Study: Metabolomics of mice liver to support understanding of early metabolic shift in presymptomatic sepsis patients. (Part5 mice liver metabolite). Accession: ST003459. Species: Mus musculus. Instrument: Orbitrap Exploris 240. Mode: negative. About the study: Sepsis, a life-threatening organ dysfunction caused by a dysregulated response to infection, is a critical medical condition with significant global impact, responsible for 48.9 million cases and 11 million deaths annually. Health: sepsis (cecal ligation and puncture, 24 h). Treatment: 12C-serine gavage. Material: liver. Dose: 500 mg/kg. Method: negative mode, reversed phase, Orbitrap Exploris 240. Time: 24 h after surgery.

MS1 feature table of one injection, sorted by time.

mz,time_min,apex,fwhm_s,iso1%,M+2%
307.819,0.03,5.5e4,9,-,-
347.832,0.05,8.8e4,11,-,-
159.897,0.08,5.4e4,11,-,-
349.829,0.09,7.6e4,10,-,-
209.922,0.09,3.5e4,9,-,-
221.843,0.11,9.2e4,11,-,-
195.811,0.11,4.0e4,9,-,-
228.846,0.12,3.7e4,9,-,-
257.819,0.12,3.6e4,9,-,-
255.822,0.12,3.6e4,7,-,-
203.844,0.12,3.0e4,6,-,-
161.850,0.13,1.4e5,10,-,-
209.834,0.13,1.3e5,9,-,-
133.907,0.13,1.2e5,6,-,-
213.873,0.13,7.3e4,9,-,-
328.894,0.13,3.6e4,11,-,-
437.814,0.13,3.2e4,16,-,-
91.912,0.14,9.4e4,9,-,-
123.878,0.14,6.8e4,11,-,-
165.844,0.14,4.1e4,9,-,-
163.847,0.16,1.5e5,9,-,-
187.874,0.16,1.3e5,9,-,-
169.925,0.16,1.2e5,12,-,-
189.870,0.16,9.7e4,9,-,-
150.983,0.16,8.7e4,28,-,-
148.879,0.16,6.7e4,11,-,-
224.896,0.16,6.6e4,12,-,-
143.884,0.16,6.3e4,8,-,-
197.808,0.16,6.0e4,8,-,-
157.863,0.16,4.0e4,8,-,-
234.924,0.17,8.0e4,12,-,-
131.951,0.17,5.0e4,11,-,-
136.902,0.17,4.4e4,9,-,-
171.879,0.17,2.8e4,11,-,-
342.832,0.18,3.6e4,12,-,-
240.872,0.18,3.1e4,9,-,-
185.947,0.19,3.6e4,9,-,-
646.686,0.19,3.5e4,14,-,-
224.921,0.19,3.3e4,13,-,-
303.914,0.19,3.0e4,8,-,-
143.935,0.21,1.5e5,60,-,-
274.859,0.21,9.5e4,52,-,-
87.925,0.21,4.9e4,11,-,-
539.788,0.21,3.1e4,11,-,-
257.914,0.22,9.5e4,29,-,-
466.817,0.22,6.6e4,16,-,-
654.720,0.22,6.3e4,10,43,-
346.865,0.22,5.7e4,50,-,-
483.795,0.22,3.1e4,13,-,-
552.724,0.22,3.0e4,6,55,-
494.790,0.23,1.6e5,12,28,37
100.905,0.23,1.5e5,10,-,-
349.868,0.23,1.2e5,8,14,-
188.933,0.23,1.2e5,10,-,-
554.720,0.23,1.1e5,9,30,47
611.717,0.23,1.0e5,6,27,29
362.875,0.23,9.8e4,31,27,-
334.864,0.23,9.5e4,6,-,-
138.907,0.23,9.0e4,10,-,-
330.887,0.23,8.9e4,8,15,-
408.789,0.23,8.8e4,6,-,-
416.797,0.23,8.7e4,20,21,-
121.913,0.23,8.1e4,12,-,-
232.931,0.23,8.0e4,9,-,-
262.858,0.23,7.6e4,7,-,-
207.919,0.23,7.5e4,10,-,-
148.919,0.23,7.4e4,16,-,-
163.929,0.23,7.1e4,9,-,-
100.904,0.23,6.9e4,9,-,-
498.785,0.23,6.9e4,50,33,-
316.870,0.23,6.5e4,4,-,-
334.880,0.23,6.3e4,11,-,-
184.957,0.23,6.1e4,18,-,-
100.953,0.23,6.0e4,10,-,-
188.941,0.23,5.8e4,49,-,-
321.872,0.23,5.7e4,4,-,-
263.866,0.23,5.5e4,13,-,-
297.827,0.23,4.9e4,13,-,-
142.897,0.23,4.6e4,10,-,-
322.880,0.23,4.4e4,4,-,-
104.929,0.23,4.4e4,18,-,-
292.869,0.23,4.2e4,9,-,-
449.793,0.23,4.1e4,3,-,-
305.861,0.23,4.0e4,12,-,-
264.874,0.23,4.0e4,7,-,-
308.826,0.23,3.9e4,8,-,-
209.927,0.23,3.8e4,21,-,-
476.818,0.23,3.6e4,12,-,-
108.936,0.23,3.6e4,13,-,-
196.805,0.23,3.4e4,10,-,-
175.942,0.23,3.4e4,13,-,-
325.833,0.23,3.2e4,8,-,-
447.815,0.23,3.2e4,17,-,-
609.723,0.23,3.1e4,11,-,-
421.796,0.23,2.8e4,5,-,-
92.920,0.24,5.7e4,9,-,-
147.939,0.24,5.3e4,9,-,-
509.797,0.24,4.2e4,12,-,-
339.838,0.24,4.1e4,11,-,-
558.716,0.24,3.4e4,6,-,-
294.869,0.24,3.2e4,9,-,-
451.808,0.24,3.2e4,11,-,-
235.910,0.24,3.2e4,6,-,-
101.952,0.24,2.9e4,11,-,-
182.897,0.25,1.4e5,10,-,-
453.786,0.25,1.0e5,20,17,40
328.827,0.25,9.8e4,8,-,-
298.835,0.25,9.1e4,10,-,-
145.941,0.25,8.6e4,8,-,-
335.862,0.25,8.6e4,8,-,-
252.830,0.25,6.3e4,6,-,-
153.900,0.25,6.0e4,10,-,-
484.789,0.25,5.9e4,11,-,-
316.801,0.25,5.1e4,9,-,-
340.855,0.25,4.4e4,9,-,-
562.728,0.25,4.2e4,13,-,-
161.885,0.25,4.1e4,17,-,-
566.721,0.25,3.9e4,6,-,-
492.795,0.25,3.7e4,7,-,-
164.929,0.25,3.6e4,9,-,-
324.835,0.25,3.4e4,9,-,-
300.832,0.25,3.4e4,10,-,-
343.870,0.25,3.4e4,14,-,-
599.717,0.25,3.3e4,14,-,-
420.790,0.25,3.0e4,16,-,-
126.881,0.26,1.4e5,20,-,-
482.790,0.26,1.1e5,8,-,-
172.868,0.26,1.1e5,19,-,-
128.878,0.26,9.6e4,13,-,-
197.890,0.26,5.8e4,10,-,-
236.759,0.26,5.2e4,14,-,-
203.906,0.26,5.2e4,9,-,-
270.866,0.26,4.8e4,15,-,-
280.869,0.26,4.6e4,7,-,-
193.877,0.26,4.3e4,14,-,-
172.937,0.26,4.1e4,30,-,-
349.837,0.26,4.0e4,8,-,-
191.932,0.26,3.8e4,14,-,-
257.768,0.26,3.6e4,11,-,-
197.940,0.28,1.0e5,46,-,-
210.884,0.28,8.3e4,14,-,-
189.932,0.28,5.2e4,19,-,-
123.911,0.28,3.8e4,9,-,-
418.796,0.28,3.5e4,33,-,-
318.867,0.28,3.1e4,10,-,-
320.859,0.28,3.0e4,8,-,-
170.871,0.29,1.6e5,21,-,-
136.872,0.29,8.1e4,9,-,-
142.947,0.29,4.5e4,31,-,-
154.947,0.30,1.4e5,48,-,-
234.761,0.31,1.4e5,15,-,-
159.869,0.31,1.4e5,21,-,-
230.766,0.31,1.1e5,15,-,-
334.838,0.31,1.1e5,33,-,-
178.880,0.31,9.5e4,20,-,-
159.887,0.31,7.1e4,19,-,-
212.882,0.31,5.6e4,20,-,-
342.871,0.31,5.0e4,15,-,-
253.773,0.31,3.4e4,9,-,-
196.941,0.32,1.0e5,50,-,-
199.936,0.32,6.2e4,41,-,-
336.835,0.32,5.1e4,17,-,-
255.770,0.32,4.2e4,15,-,-
318.798,0.32,3.7e4,11,-,-
260.838,0.32,3.0e4,25,-,-
387.794,0.32,3.0e4,21,-,-
149.887,0.32,2.8e4,17,-,-
461.795,0.33,1.2e5,48,-,-
126.952,0.33,2.9e4,29,-,-
138.860,0.35,8.7e4,20,-,-
215.927,0.35,3.8e4,29,-,-
180.879,0.35,3.8e4,21,-,-
200.933,0.37,6.7e4,52,-,-
564.727,0.38,3.0e4,31,-,-
462.797,0.42,3.2e4,31,-,-
98.907,0.43,1.2e5,16,-,-
459.799,0.43,3.5e4,49,-,-
543.803,0.44,3.0e4,18,-,-
168.946,0.47,3.7e4,32,-,-
216.870,0.47,3.2e4,14,-,-
129.936,0.53,1.7e5,11,-,-
169.907,0.53,8.3e4,45,-,-
125.899,0.53,6.0e4,43,-,-
151.897,0.53,4.6e4,40,-,-
161.926,0.53,4.1e4,55,-,-
93.909,0.53,3.4e4,40,-,-
464.796,0.53,2.8e4,48,-,-
309.856,0.64,4.9e4,35,-,-
169.945,0.65,3.6e4,33,-,-
463.794,0.69,1.0e5,50,-,-
189.871,0.70,1.4e5,41,-,-
123.878,0.70,9.2e4,38,-,-
171.879,0.70,4.9e4,35,-,-
216.871,0.70,2.9e4,19,-,-
177.845,0.70,2.8e4,13,-,-
155.910,0.71,6.0e4,41,-,-
255.822,0.71,4.8e4,37,-,-
195.811,0.71,4.6e4,35,-,-
455.759,0.71,3.9e4,36,-,-
191.867,0.71,3.1e4,18,-,-
143.884,0.73,1.0e5,40,-,-
315.864,0.73,1.0e5,44,-,-
123.902,0.74,1.6e5,30,-,-
161.850,0.74,1.6e5,36,-,-
165.844,0.74,5.0e4,36,-,-
126.874,0.74,3.5e4,38,-,-
219.845,0.75,1.5e5,47,-,-
265.851,0.76,4.2e4,44,-,-
221.842,0.78,1.1e5,44,-,-
102.934,0.78,8.8e4,25,-,-
159.894,0.79,3.5e4,26,-,-
208.934,0.79,2.8e4,11,-,-
75.009,0.80,3.1e4,56,-,-
173.876,0.80,2.9e4,29,-,-
242.887,0.81,5.6e4,40,-,-
342.825,0.81,3.2e4,9,-,-
162.934,0.81,2.8e4,55,-,-
320.865,0.84,3.2e4,40,-,-
179.842,0.85,2.8e4,25,-,-
352.853,0.86,8.0e4,37,-,-
238.875,0.87,1.1e5,37,-,-
213.873,0.87,1.0e5,38,-,-
293.885,0.87,8.5e4,23,-,-
228.846,0.87,5.4e4,35,-,-
235.920,0.87,3.4e4,6,-,-
150.876,0.89,2.8e4,20,-,-
267.848,0.91,2.9e4,38,-,-
160.842,0.92,1.4e5,44,-,-
162.839,0.92,1.4e5,45,-,-
231.871,0.92,8.4e4,61,-,-
187.861,0.92,4.8e4,6,-,-
164.836,0.92,4.3e4,7,-,-
189.858,0.92,3.4e4,6,-,-
193.877,0.92,3.0e4,6,-,-
183.848,0.93,3.9e4,44,-,-
209.834,0.95,1.5e5,36,-,-
252.916,0.95,8.1e4,44,-,-
197.808,0.95,5.4e4,39,-,-
199.805,0.95,3.4e4,20,-,-
267.887,0.95,3.0e4,25,-,-
141.868,0.95,2.9e4,23,-,-
257.819,0.97,5.0e4,35,-,-
219.863,0.98,1.7e5,40,-,-
163.847,0.98,1.6e5,36,-,-
145.941,0.98,5.9e4,7,-,-
240.872,0.98,4.9e4,26,-,-
283.856,0.98,4.7e4,21,-,-
285.853,0.98,3.4e4,18,-,-
123.902,0.99,1.8e5,17,-,-
223.902,0.99,1.5e5,43,-,-
133.907,0.99,1.2e5,44,-,-
148.879,0.99,8.2e4,37,-,-
173.926,0.99,7.9e4,6,-,-
265.890,0.99,7.4e4,23,-,-
220.909,0.99,7.3e4,34,-,-
141.912,0.99,5.9e4,39,-,-
210.879,0.99,5.5e4,8,-,-
122.894,0.99,4.9e4,43,-,-
119.907,0.99,3.4e4,5,-,-
332.796,0.99,2.8e4,7,-,-
233.931,1.01,1.7e5,57,8,-
248.904,1.01,1.0e5,34,-,-
275.906,1.01,8.7e4,5,-,-
85.946,1.01,8.5e4,4,-,-
178.949,1.01,8.2e4,4,-,-
205.936,1.01,7.1e4,9,-,-
103.920,1.01,5.4e4,56,-,-
365.884,1.01,3.8e4,4,-,-
159.860,1.01,3.6e4,41,-,-
328.894,1.01,3.0e4,3,-,-
436.866,1.01,2.9e4,3,-,-
302.874,1.02,1.6e5,3,-,-
320.886,1.02,1.5e5,4,-,-
180.862,1.02,1.3e5,4,-,-
402.917,1.02,1.2e5,3,-,-
294.880,1.02,1.1e5,4,27,42
178.865,1.02,9.7e4,4,-,-
418.894,1.02,9.7e4,3,-,-
434.867,1.02,9.5e4,3,-,-
306.869,1.02,9.4e4,3,-,-
303.913,1.02,8.5e4,23,-,-
138.869,1.02,7.6e4,4,-,-
188.894,1.02,5.6e4,2,-,-
117.936,1.02,5.2e4,55,-,-
182.860,1.02,5.1e4,4,-,-
144.904,1.02,5.1e4,3,-,-
289.949,1.02,5.0e4,3,-,-
312.903,1.02,4.9e4,3,-,-
110.943,1.02,4.7e4,2,-,-
450.843,1.02,4.6e4,3,-,-
317.886,1.02,3.8e4,3,-,-
405.864,1.02,3.8e4,3,-,-
154.933,1.02,3.5e4,3,-,-
140.868,1.02,3.5e4,3,-,-
100.914,1.02,3.2e4,2,-,-
190.890,1.02,3.1e4,3,-,-
159.878,1.02,3.0e4,4,-,-
157.881,1.02,2.9e4,3,-,-
260.919,1.02,2.8e4,4,-,-
116.986,1.02,2.8e4,3,-,-
193.839,1.03,4.3e4,4,-,-
191.842,1.03,4.1e4,3,-,-
176.826,1.03,3.3e4,4,-,-
248.849,1.03,3.0e4,5,-,-
466.817,1.03,2.9e4,5,-,-
161.046,1.06,2.9e4,58,-,-
258.916,1.08,7.6e4,3,-,-
192.929,1.08,6.2e4,6,-,-
84.991,1.08,3.9e4,3,-,-
259.023,1.09,1.1e5,5,-,-
196.894,1.09,5.8e4,5,-,-
136.910,1.12,8.2e4,3,-,-
74.025,1.13,1.0e5,3,-,-
157.863,1.13,1.0e5,4,-,-
181.838,1.13,1.0e5,3,-,-
203.074,1.13,1.0e5,4,-,-
211.831,1.13,9.7e4,3,-,-
201.071,1.13,8.4e4,3,-,-
203.087,1.13,7.9e4,3,-,-
159.860,1.13,6.3e4,4,-,-
159.855,1.13,5.1e4,3,-,-
199.936,1.13,4.4e4,5,-,-
269.938,1.14,1.5e5,3,-,-
191.020,1.14,1.2e5,5,-,-
129.867,1.14,9.4e4,6,-,-
223.932,1.14,7.7e4,3,-,-
162.834,1.14,7.1e4,4,-,-
147.030,1.14,4.4e4,4,-,-
310.941,1.15,7.7e4,3,-,-
219.863,1.15,6.6e4,7,-,-
210.910,1.15,5.6e4,3,-,-
129.019,1.15,4.3e4,9,-,-
108.012,1.16,1.8e5,3,-,-
157.931,1.16,1.7e5,3,-,-
175.942,1.16,1.5e5,3,-,-
214.049,1.16,1.4e5,3,-,-
186.934,1.16,1.0e5,3,-,-
189.940,1.16,7.8e4,3,-,-
221.903,1.16,7.2e4,3,-,-
206.789,1.16,6.9e4,2,-,-
251.877,1.16,6.7e4,3,-,-
177.913,1.16,6.7e4,5,-,-
185.947,1.17,1.5e5,4,-,-
214.902,1.17,1.1e5,3,-,-
250.879,1.17,1.0e5,2,-,-
249.880,1.17,9.5e4,3,-,-
391.902,1.17,7.4e4,3,-,-
238.859,1.17,6.9e4,3,-,-
174.829,1.17,6.5e4,9,-,-
299.919,1.17,6.1e4,5,-,-
558.065,1.17,5.9e4,5,-,-
338.830,1.17,5.3e4,3,-,-
142.945,1.17,5.1e4,6,-,-
145.881,1.17,3.2e4,6,-,-
191.855,1.18,1.7e5,3,-,-
324.094,1.18,1.7e5,3,-,-
168.836,1.18,1.6e5,7,-,-
185.845,1.18,1.4e5,5,-,-
126.881,1.18,1.4e5,4,-,-
319.916,1.18,1.4e5,2,-,-
283.939,1.18,1.4e5,3,-,-
170.871,1.18,1.2e5,4,-,-
270.935,1.18,1.0e5,2,-,-
128.878,1.18,9.4e4,3,-,-
248.922,1.18,8.9e4,2,-,-
185.866,1.18,8.7e4,3,-,-
127.051,1.18,7.8e4,3,-,-
172.868,1.18,7.7e4,4,-,-
222.830,1.18,6.5e4,3,-,-
321.913,1.18,6.4e4,3,-,-
272.932,1.18,5.8e4,3,-,-
145.862,1.18,4.4e4,2,-,-
240.855,1.18,4.3e4,5,-,-
243.924,1.19,1.0e5,3,-,-
207.947,1.19,9.9e4,3,-,-
74.025,1.19,8.4e4,3,-,-
245.921,1.19,7.4e4,2,-,-
229.874,1.19,7.2e4,3,-,-
197.890,1.19,7.0e4,3,-,-
262.973,1.19,6.4e4,3,-,-
244.987,1.19,5.1e4,3,-,-
153.913,1.19,4.8e4,3,-,-
223.839,1.19,3.7e4,3,-,-
119.035,1.20,1.1e5,3,-,-
173.104,1.20,5.0e4,3,-,-
75.009,1.20,4.4e4,66,-,-
172.830,1.22,1.4e5,9,-,-
245.043,1.22,1.2e5,3,-,-
235.942,1.22,8.8e4,3,-,-
242.080,1.22,7.7e4,3,-,-
485.982,1.22,4.7e4,3,-,-
311.843,1.22,3.2e4,7,-,-
242.052,1.23,1.5e5,3,-,-
162.982,1.23,1.2e5,18,-,-
143.035,1.23,1.2e5,3,-,-
128.035,1.23,1.2e5,3,-,-
295.025,1.23,1.1e5,5,-,-
245.971,1.23,1.1e5,3,-,-
205.052,1.23,1.0e5,2,-,-
94.981,1.23,9.7e4,2,-,-
